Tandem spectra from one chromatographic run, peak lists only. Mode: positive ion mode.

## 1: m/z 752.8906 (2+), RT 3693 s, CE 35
699.2215 100
807.4790 76
700.2313 69
806.4462 56
735.6041 20
736.5886 15
714.1086 15
572.4184 8
719.9726 8
1353.7819 7
770.1410 7
713.1297 7
710.8728 6
1053.5082 6

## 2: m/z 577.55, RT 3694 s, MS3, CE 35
265.2120 100
503.7257 42
267.3047 31
295.3006 22
166.0004 21
201.1914 19
237.3954 19
238.4058 17
239.1742 12
382.9145 9

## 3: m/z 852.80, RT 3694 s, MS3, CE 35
695.2831 100
787.1197 55
768.6531 38
788.0246 30
778.7570 24
641.3688 19
845.3329 16
796.5056 16
791.4472 16
835.3270 15
809.2372 12
686.2764 11
631.0655 11
731.4525 10

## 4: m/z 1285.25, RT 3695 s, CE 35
1255.8046 100
1170.5022 87
1266.9366 87
1140.2419 73
1265.9718 69
1144.7354 63
1011.5995 53
829.7491 52
1247.4424 51
1249.5347 51
1252.4600 51
999.1216 48
736.3510 39
1094.9288 36

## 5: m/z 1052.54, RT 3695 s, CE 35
735.3662 100
887.5851 55
806.4175 34
491.3419 18
570.2571 12
788.4807 12
925.3685 8
886.9272 8
1040.2365 6
1034.5592 4
562.0798 4
643.4005 3
849.0853 3
917.4172 3

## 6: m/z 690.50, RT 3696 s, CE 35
549.5736 100
626.5317 54
639.7179 33
673.7896 26
682.3916 20
559.1148 15
576.2274 14
471.3255 12
671.8062 11
567.9705 10
643.2476 10
621.4682 9
672.4395 9
668.1693 8

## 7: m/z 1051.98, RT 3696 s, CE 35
912.6915 100
1034.7002 68
1032.4202 65
760.3940 60
595.4553 58
1013.0599 42
866.5411 40
711.5721 32
893.0627 29
883.6072 27
809.4910 24
443.1749 21
995.6422 17
430.6664 16

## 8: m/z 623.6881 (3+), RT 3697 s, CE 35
852.4345 100
853.0481 60
568.6208 38
717.9051 11
767.6777 10
774.5564 7
512.1561 7
606.4246 7
541.2036 6
322.2568 6
567.0089 6
850.0613 5
662.6849 4
737.4472 3

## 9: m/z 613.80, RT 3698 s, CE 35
569.2477 100
570.0200 94
402.8867 61
547.8233 54
532.0101 47
267.0020 31
482.2881 31
318.2462 30
373.3159 29
493.5558 29
499.3941 25
557.4614 22
421.1473 21
391.8650 20

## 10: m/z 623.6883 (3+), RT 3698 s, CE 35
852.5112 100
568.6972 36
774.2090 9
475.3599 9
796.1198 8
541.1890 8
512.0385 8
548.8609 7
605.2169 6
767.4712 5
769.3468 5
717.6356 5
794.3569 4
322.3931 4

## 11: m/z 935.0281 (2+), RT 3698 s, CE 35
852.4777 100
1827.9760 38
796.0396 13
843.4988 12
1844.9781 12
838.5182 9
1547.9484 8
1138.6044 7
844.1890 6
1116.9187 6
855.6348 5
849.8387 5
731.1816 5
767.6234 5

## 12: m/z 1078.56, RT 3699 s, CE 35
735.5363 100
913.3882 30
730.0507 19
1019.5924 16
806.3645 14
570.3865 14
491.4567 9
998.2759 7
985.0760 7
814.3185 6
425.4249 6
1033.1736 6
1003.5798 6
542.5907 5

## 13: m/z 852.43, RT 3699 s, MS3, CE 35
796.0503 100
838.5946 46
803.0858 12
758.4421 10
830.0712 9
681.3578 8
724.5125 7
787.4813 6
834.9891 4
844.0049 4
779.3632 4
835.9800 4
731.5202 3
796.8989 3

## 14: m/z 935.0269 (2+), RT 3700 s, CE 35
852.5610 100
844.0768 20
1547.5642 16
796.0754 15
838.4399 8
909.3727 7
1078.4550 7
850.0460 6
915.9799 6
1377.1752 5
802.9937 5
767.6125 5
1548.3208 5
662.7207 4

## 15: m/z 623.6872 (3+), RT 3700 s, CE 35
852.6741 100
568.7936 34
774.5466 11
767.4244 10
511.9987 7
852.0135 7
796.1693 5
850.3851 5
717.9323 4
567.0040 4
606.2177 4
768.1298 4
322.3305 3
769.6047 3

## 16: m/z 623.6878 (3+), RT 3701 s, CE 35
852.4758 100
568.6241 19
511.9793 11
767.4821 9
838.6352 6
441.0591 4
537.5440 4
322.4474 4
850.0789 4
1804.7361 4
540.9094 4
717.3871 4
853.2239 3
572.9684 3

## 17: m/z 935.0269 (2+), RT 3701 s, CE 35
852.5995 100
1547.7233 12
795.8134 10
844.0242 7
796.5647 5
767.5074 5
912.0571 5
1078.7975 4
1548.6893 4
838.5954 4
1434.8002 4
853.6594 3
839.2587 3
791.6494 3

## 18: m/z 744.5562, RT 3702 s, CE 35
603.5863 100
724.7915 8
639.5428 4
597.7238 4
698.9606 4
701.6612 3
727.4432 3
635.9254 2
638.8349 2
398.3164 2
532.3193 2
689.7480 2
698.0797 2
600.1660 1

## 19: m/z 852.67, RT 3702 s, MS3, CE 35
796.0082 100
838.5371 39
782.0776 12
773.1757 12
786.7564 8
787.5284 8
803.0638 7
839.1727 7
666.9107 5
454.1807 5
739.5519 4
797.3474 4
722.1071 4
661.0296 4

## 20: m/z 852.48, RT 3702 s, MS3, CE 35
795.9360 100
838.2556 29
767.4974 28
803.1330 22
731.6183 11
714.0933 10
780.6420 8
838.8926 8
383.1652 6
682.5748 5
787.0522 4
737.2828 4
804.1378 4
565.2342 3

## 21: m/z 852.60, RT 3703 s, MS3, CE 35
795.8796 100
838.7435 31
767.5823 31
829.9052 18
681.5015 16
739.5751 15
717.6533 14
723.5229 14
696.3350 13
682.1584 13
355.4850 11
668.0104 10
412.2847 8
803.3140 7

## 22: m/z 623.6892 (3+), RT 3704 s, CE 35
852.6332 100
568.8214 42
767.5333 10
774.7346 8
541.4418 7
606.4642 5
512.0409 5
850.2935 3
322.3337 3
282.2089 3
853.7302 3
796.0193 3
774.1044 2
812.6610 2

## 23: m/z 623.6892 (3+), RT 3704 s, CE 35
852.6530 100
568.8174 29
612.2943 28
852.0351 27
717.8835 19
768.0777 16
532.3582 12
322.3039 12
606.4024 12
1837.5326 12
1830.8319 11
796.0699 11
1865.4431 10
774.0255 9

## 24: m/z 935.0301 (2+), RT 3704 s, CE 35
852.5303 100
853.1647 21
1865.0619 14
795.8841 12
767.6690 11
844.4647 11
1078.6555 9
838.6672 9
1207.2430 7
1547.6095 7
791.5992 6
843.5737 6
739.6202 6
1036.0139 5

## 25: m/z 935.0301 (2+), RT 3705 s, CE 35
852.3871 100
795.7812 15
838.1187 8
1163.2610 7
1847.9437 6
1547.9408 6
1131.8987 5
767.5656 5
1794.8148 5
838.8436 4
904.6486 4
843.3907 4
1735.3790 4
1547.2570 4

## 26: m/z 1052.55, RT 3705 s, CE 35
735.3974 100
887.5453 65
806.4791 28
491.4321 23
1034.6432 10
788.3956 8
570.5596 6
643.6360 5
641.5438 4
326.2445 4
552.3527 3
1006.7290 2
717.5020 2
471.4560 2

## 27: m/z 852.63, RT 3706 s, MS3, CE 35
795.9969 100
838.6799 41
787.4412 15
838.0341 10
739.3973 10
454.2392 8
740.0649 7
731.4527 6
796.7927 6
834.9825 5
746.2562 5
801.3889 4
355.3660 4
737.4798 4

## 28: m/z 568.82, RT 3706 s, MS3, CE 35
512.0248 100
541.2112 23
484.3577 13
512.8903 13
497.4048 7
340.3954 6
555.8592 6
481.4473 5
454.3160 5
482.8715 5
519.2830 4
472.4333 3

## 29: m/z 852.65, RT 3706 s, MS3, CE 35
795.9327 100
838.5090 41
787.5004 17
767.6266 11
786.7849 9
782.1420 9
731.5814 8
788.3176 8
774.3146 7
803.0600 7
796.7213 6
717.5982 6
781.2786 5
830.0953 4

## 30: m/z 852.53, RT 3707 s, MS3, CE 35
796.0257 100
767.3221 58
838.6004 26
787.6669 11
834.9992 10
843.7200 10
830.4262 10
796.6843 10
824.1395 8
618.0322 7
782.2462 7
454.3354 6
797.8856 5
667.6961 5

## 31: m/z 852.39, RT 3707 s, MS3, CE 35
796.0071 100
739.4028 36
838.7514 35
768.5220 29
707.0640 26
737.4694 15
826.5358 11
795.1912 11
786.9695 9
758.7188 8
470.5367 6
787.6251 6
724.8555 5
525.2236 5

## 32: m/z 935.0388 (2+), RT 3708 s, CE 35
852.6575 100
838.4671 13
1547.9291 10
844.0449 7
795.8528 5
796.5786 5
1434.7404 4
839.1396 4
1814.8007 3
803.0504 3
1132.5605 3
1023.5777 3
853.9633 3
917.5871 3

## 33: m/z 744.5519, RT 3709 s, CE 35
603.5903 100
662.6889 5
470.2433 4
717.1318 4
726.3760 3
547.3626 3
708.1068 2
727.6356 2
661.3173 2
588.5042 2
497.1633 2
734.6207 2
695.5177 1
480.4010 1

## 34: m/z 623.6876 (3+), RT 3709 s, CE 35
853.1298 100
852.4509 97
568.8477 45
774.5720 17
541.2438 11
606.5599 10
767.7757 9
322.3550 8
1809.9249 8
718.0583 7
282.4080 7
512.2689 7
532.5067 7
567.2994 6

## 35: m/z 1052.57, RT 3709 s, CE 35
735.4196 100
887.5892 56
806.4850 35
491.2745 22
570.3489 15
788.4883 12
562.1293 8
886.8895 7
471.2460 6
1029.5583 5
859.4464 4
576.9526 4
780.7867 3
717.3080 3

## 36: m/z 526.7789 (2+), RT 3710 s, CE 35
887.4883 100
562.3124 47
491.3497 45
735.4311 36
444.3570 24
809.5859 20
788.4926 20
740.5294 20
166.0722 14
582.5934 14
469.5098 12
509.1671 12
508.2892 12
471.1378 10

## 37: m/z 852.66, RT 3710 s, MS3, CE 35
838.6203 100
795.9494 86
767.7935 44
803.1357 41
731.9722 36
758.7943 30
746.4401 25
739.4233 14
710.4721 14
779.4748 14
781.7180 13
789.2308 12
696.4833 11
624.5262 10

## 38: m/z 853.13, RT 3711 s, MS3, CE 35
796.1536 100
838.4666 25
839.2681 13
835.3895 12
737.2847 9
681.9592 8
788.6791 8
788.0306 7
787.0882 6
782.2916 6
738.3784 5
724.3589 5
696.2451 5
803.0031 3

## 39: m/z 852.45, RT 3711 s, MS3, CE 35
795.9417 100
838.5508 44
802.9464 21
746.5300 9
601.9363 8
796.5635 8
767.0446 8
717.5654 7
815.2996 7
767.6497 7
668.9283 6
731.8097 6
675.0473 5
782.0717 5

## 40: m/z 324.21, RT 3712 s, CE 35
268.1611 100
212.0981 4

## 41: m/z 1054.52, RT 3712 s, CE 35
939.2999 100
995.9772 70
736.6014 63
940.9491 54
735.9379 46
843.6439 42
889.4938 36
956.5380 35
493.3520 32
492.1486 29
1036.8097 20
491.2620 20
957.7677 19
1039.4205 17

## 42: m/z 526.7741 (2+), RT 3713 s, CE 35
887.4175 100
562.3069 73
491.2732 51
788.3334 37
809.6710 33
740.6038 31
444.1621 23
735.5507 21
582.6204 17
469.5649 13
508.5464 13
586.3550 13
318.0883 10
166.1066 10

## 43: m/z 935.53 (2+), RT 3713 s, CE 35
852.6555 100
1547.7223 11
1548.7058 9
844.0104 8
838.5917 7
795.7578 5
796.6246 5
1207.5592 5
1119.4622 5
768.1768 4
1132.2161 4
798.4801 4
921.5959 4
985.7864 4

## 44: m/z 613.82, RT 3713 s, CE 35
522.3511 100
601.3018 98
322.0154 87
503.9277 73
554.6010 64
492.1714 58
596.0685 37
597.5641 36
421.2617 32
558.4929 30
565.9162 26
553.2621 23
241.8911 23
478.0720 23

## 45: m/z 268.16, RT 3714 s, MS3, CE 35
212.0763 100
252.1714 5
184.1756 2

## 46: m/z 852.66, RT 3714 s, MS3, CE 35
796.3688 100
681.9337 70
835.2248 64
788.0371 31
731.4025 30
549.2611 29
739.4087 28
838.4474 27
624.6581 21
509.5344 20
787.3636 20
829.8021 16
551.3633 15
803.5821 14

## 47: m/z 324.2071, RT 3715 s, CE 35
268.1610 100
212.1265 3

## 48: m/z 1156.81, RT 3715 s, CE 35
1120.4839 100
1007.5989 94
909.2823 55
1111.1516 44
742.6143 38
682.5244 36
1112.6375 33
1085.7279 25
1133.8918 22
960.5315 22
698.2712 18
1094.6523 16
549.1684 16
1034.7117 13

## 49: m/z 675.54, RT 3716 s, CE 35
657.6141 100
630.0036 57
500.5249 50
651.8476 37
667.0630 33
597.1562 33
545.6840 31
523.1619 30
631.0200 26
501.9117 25
644.4020 24
508.2919 22
495.3163 21
248.9764 20

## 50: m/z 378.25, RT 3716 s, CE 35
342.8147 100
361.1300 87
225.1118 53
360.3066 42
145.0645 32
223.1161 28
288.7810 27
321.3729 26
370.3402 25
263.1541 23
327.9506 21
243.7914 18
329.0563 17
169.1866 16

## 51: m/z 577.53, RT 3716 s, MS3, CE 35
265.3652 100
267.2098 11
239.2867 8
339.0959 4

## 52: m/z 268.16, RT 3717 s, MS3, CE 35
212.1667 100
252.1794 6

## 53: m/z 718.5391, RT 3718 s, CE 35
577.5750 100
696.0296 5
700.4926 4
587.3981 2
689.2032 2
668.0609 2
497.2288 2
529.9382 2
567.6603 2
672.1407 1
683.4846 1
554.4453 1
553.0786 1
637.0562 1

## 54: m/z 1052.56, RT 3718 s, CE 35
735.3785 100
887.5238 36
806.3645 31
491.3545 15
570.2189 10
788.4781 9
641.5302 8
1002.6721 8
562.2046 8
816.5153 6
1034.4779 5
325.9831 4
692.3892 4
973.9502 4

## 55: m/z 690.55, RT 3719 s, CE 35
549.6055 100
672.4003 28
624.9654 26
587.7587 25
669.6581 17
558.6257 17
681.6249 12
615.3357 11
591.5666 10
655.2766 10
603.0176 10
664.8898 10
602.0973 9
646.4957 8

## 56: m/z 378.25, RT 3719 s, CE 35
361.1242 100
360.0468 71
369.7697 61
289.2950 37
187.0585 35
343.3003 27
263.1959 25
145.1585 22
177.0245 21
135.0748 19
207.1280 16
152.9408 15
137.0360 14
329.2786 12

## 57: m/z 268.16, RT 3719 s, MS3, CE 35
212.0156 100
252.1393 7
183.9544 2

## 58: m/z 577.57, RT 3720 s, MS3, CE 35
239.4234 100
265.1602 68
503.7559 55

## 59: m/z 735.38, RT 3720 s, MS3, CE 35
570.2759 100
491.6072 47
471.1935 12
226.0412 10
226.9142 7

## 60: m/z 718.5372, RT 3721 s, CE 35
577.6602 100
577.0191 9
685.9105 2
311.2553 2
671.7652 2
701.6984 2
708.8791 1
597.5393 1
418.4462 1
701.0828 1
699.7210 1
514.1932 1

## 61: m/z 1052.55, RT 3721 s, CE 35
735.5402 100
887.4972 48
806.4427 25
491.3474 21
570.3116 13
788.3452 12
1017.5391 12
971.0569 7
326.3099 7
471.2228 5
1034.2742 4
869.2621 4
859.5844 4
717.4556 3

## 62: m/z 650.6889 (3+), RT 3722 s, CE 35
852.8570 100
817.2364 60
1935.3572 18
853.6220 16
817.9879 13
568.6450 10
569.4047 8
1944.6691 6
318.0652 3
563.0046 3
799.7986 3
247.1338 3
790.3762 2
1915.7488 2

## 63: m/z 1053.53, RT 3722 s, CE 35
888.5626 100
735.3638 91
736.4064 83
807.4662 39
887.5780 37
789.4641 35
491.2376 31
806.3590 25
562.5190 12
1035.6155 11
570.4697 10
788.2742 10
793.9832 7
860.4709 7

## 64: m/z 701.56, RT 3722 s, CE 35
684.2158 100
683.2985 82
364.3688 77
365.0894 44
656.9514 44
338.2870 34
387.2231 32
692.0469 28
602.5822 24
391.0320 24
583.2165 24
642.6576 21
664.9818 21
439.9268 19

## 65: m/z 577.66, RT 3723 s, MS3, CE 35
239.0939 100
265.4633 100
321.1195 80
283.2177 56
237.4302 22
247.3720 14
303.2587 10

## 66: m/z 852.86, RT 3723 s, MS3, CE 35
695.1143 100
787.3597 62
768.6962 32
656.7943 20
788.1167 15
722.4484 15
778.3298 14
770.8257 12
686.2125 11
620.3455 11
702.7232 11
244.1817 10
746.0827 10
723.1407 9

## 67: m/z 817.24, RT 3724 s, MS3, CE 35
695.4286 100
751.9233 26
629.3939 21
793.9053 12
630.1871 11
686.5838 8
467.4017 8
245.1467 6
542.6695 5
742.6635 5
408.6079 5
570.1298 4
809.1691 4
731.7492 4

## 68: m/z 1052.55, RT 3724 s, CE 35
735.4805 100
887.4594 65
806.4197 26
570.3427 21
491.3778 16
562.3245 12
734.8553 12
1034.5413 8
788.3663 7
816.3704 5
946.7593 5
758.4512 4
889.4818 3
869.4315 3

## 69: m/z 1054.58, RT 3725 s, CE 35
736.4779 100
995.6206 66
737.5247 47
889.5085 37
939.1555 33
990.2119 30
888.5372 30
956.4220 27
808.5436 27
1013.5327 24
1031.4768 23
564.5372 22
571.1497 22
981.7657 22

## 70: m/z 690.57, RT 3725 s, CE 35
549.5814 100
624.8138 32
559.2451 29
570.1190 26
614.0793 19
654.2742 19
487.4989 12
529.9329 11
357.4117 10
603.5349 9
672.6706 8
673.3288 7
656.4734 6
633.7854 5

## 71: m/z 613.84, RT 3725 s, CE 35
492.0169 100
421.0684 88
595.4292 71
525.8433 62
531.5556 48
549.9897 42
591.2557 35
522.0251 30
596.3297 26
321.9902 26
539.3338 25
566.9642 24
527.0745 22
261.8102 21

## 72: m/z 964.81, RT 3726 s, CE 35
947.1895 100
897.1762 77
927.7285 52
913.4850 41
626.9014 13
654.3601 10
667.0923 8
668.0970 6
590.5479 6
295.9892 6

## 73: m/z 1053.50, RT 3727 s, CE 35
736.3378 100
735.4494 89
888.5143 67
491.4495 45
887.5901 40
806.4352 20
564.7720 16
807.3911 14
570.2953 10
642.3795 9
571.5656 8
870.2498 8
1016.5096 8
1034.6770 8

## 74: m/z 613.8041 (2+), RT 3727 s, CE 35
806.5178 100
492.2506 86
760.4105 64
796.5042 53
1061.2800 48
604.3752 43
569.4149 37
746.8988 37
735.4077 34
595.2161 30
483.1589 28
953.6248 28
645.3216 27
798.0375 26

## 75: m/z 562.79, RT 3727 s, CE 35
480.2200 100
390.2286 96
319.0767 82
545.1631 19
220.0255 19
495.3738 17
491.2599 16
488.1536 16
166.0828 14
475.3123 9
466.1501 8
265.2085 8
349.0319 8
453.3452 6

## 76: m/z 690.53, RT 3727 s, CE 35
549.5704 100
652.9952 15
381.1232 15
680.4715 14
625.0485 13
672.3863 11
558.8168 10
667.5229 10
564.8151 9
490.0760 8
570.6214 6
654.7127 5
593.9099 5
516.5978 5

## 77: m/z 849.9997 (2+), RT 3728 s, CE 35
767.4962 100
753.4557 89
830.5237 87
964.6136 87
1042.8207 76
922.5977 73
996.8863 72
919.0193 63
806.3700 60
717.7755 58
736.1531 56
491.2241 46
735.5317 44
1698.0052 36

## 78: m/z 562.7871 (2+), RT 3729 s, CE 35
959.2353 100
806.4761 44
480.2110 35
735.4914 32
860.2246 17
390.1526 16
319.0327 11
570.2485 8
740.6137 7
641.3887 6
634.1227 6
788.4149 5
491.3864 4
453.1831 4

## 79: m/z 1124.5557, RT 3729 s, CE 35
1086.9429 100
1100.5399 59
1114.8811 56
840.4185 44
1101.7488 40
735.6099 22
954.2600 21
417.0181 21
574.2208 13
736.4251 8
1106.8472 8

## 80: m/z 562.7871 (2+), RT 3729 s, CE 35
959.2817 100
735.4366 52
806.4182 40
480.2546 39
390.1768 33
960.4725 29
318.9900 13
807.4772 10
860.0687 10
736.5373 9
480.8857 8
570.3369 7
491.3400 7
453.3090 6

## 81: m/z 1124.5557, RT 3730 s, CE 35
967.1896 100
996.0762 80
735.3986 79
959.4640 50
1076.2290 47
624.5879 37
899.5660 32
1086.9209 25
626.9230 21
852.5361 12
1052.3435 12
1058.8494 10
806.8397 9
915.9204 8

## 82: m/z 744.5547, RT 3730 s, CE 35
603.5552 100
726.6544 10
698.4073 7
727.5363 4
706.0975 4
498.3968 3
547.1600 3
668.0504 3
562.8461 3
735.7258 2
555.4285 2
541.5025 2
713.1174 2
495.9899 2

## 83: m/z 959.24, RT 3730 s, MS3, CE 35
389.9865 100
941.7583 87
952.5932 78
717.4650 66
697.5989 61
679.0773 60
859.9477 52
931.5620 49
484.3682 48
606.5353 47
714.9789 35
613.5956 28
425.3967 27
897.6501 19

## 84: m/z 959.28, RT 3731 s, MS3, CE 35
570.2759 100
860.2669 47
641.4203 44
390.3796 39
326.3029 35
931.4681 33
644.2839 27
941.3711 22
743.6785 15
842.5799 15
471.4421 14
647.8036 13
679.5638 12
616.7659 12

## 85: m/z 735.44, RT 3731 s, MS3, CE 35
491.2941 100
570.4285 78
326.2031 23
471.3864 15
717.3802 9
425.1856 7
542.3850 6
453.0984 6
428.4227 5
588.4360 5
473.3476 5
226.9796 5
511.9380 4
569.8256 3

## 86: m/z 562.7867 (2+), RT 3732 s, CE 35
959.2552 100
735.4092 44
806.4728 43
480.1860 29
390.1049 24
319.1635 12
860.1594 11
491.3470 6
634.2596 5
166.1012 5
570.3309 5
453.3452 5
905.4882 4
641.2490 3

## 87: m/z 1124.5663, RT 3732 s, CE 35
1106.5580 100
752.9468 68
1079.6028 63
1107.7588 44
860.5652 43
614.9773 41
679.7189 40
806.4043 26
1060.0397 24
667.4269 23
920.2167 14

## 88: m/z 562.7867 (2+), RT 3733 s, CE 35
959.2830 100
806.4213 45
735.3996 43
480.2920 32
390.1373 28
960.3007 25
319.0288 13
860.2698 11
736.5110 10
807.4377 9
570.2789 8
634.1727 8
165.9257 7
491.3617 5

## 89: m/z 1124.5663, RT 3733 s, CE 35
735.3406 100
959.2360 39
491.2648 17
806.5035 14
1106.0077 8
1107.8652 8
709.8697 7
851.4685 6
832.7856 5
842.7063 5
860.3578 5
735.9528 4
986.7964 4
932.5044 4

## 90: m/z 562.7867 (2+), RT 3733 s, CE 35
959.2515 100
960.3169 55
806.4240 45
735.4228 32
807.4753 19
390.0728 18
480.8531 18
736.3798 15
480.1516 14
860.2435 9
319.0604 9
570.4203 5
391.2311 5
453.4811 5

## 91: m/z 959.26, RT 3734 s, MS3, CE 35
570.3701 100
641.2553 83
931.2556 44
715.3459 38
941.6472 34
542.3360 33
471.3961 29
326.4433 28
860.1691 26
634.1167 26
390.2025 24
931.9462 23
789.4787 20
517.5897 19

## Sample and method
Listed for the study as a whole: food metagenome, blank sample
Mass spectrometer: LTQ-FT (Thermo Fisher Scientific)
Sample: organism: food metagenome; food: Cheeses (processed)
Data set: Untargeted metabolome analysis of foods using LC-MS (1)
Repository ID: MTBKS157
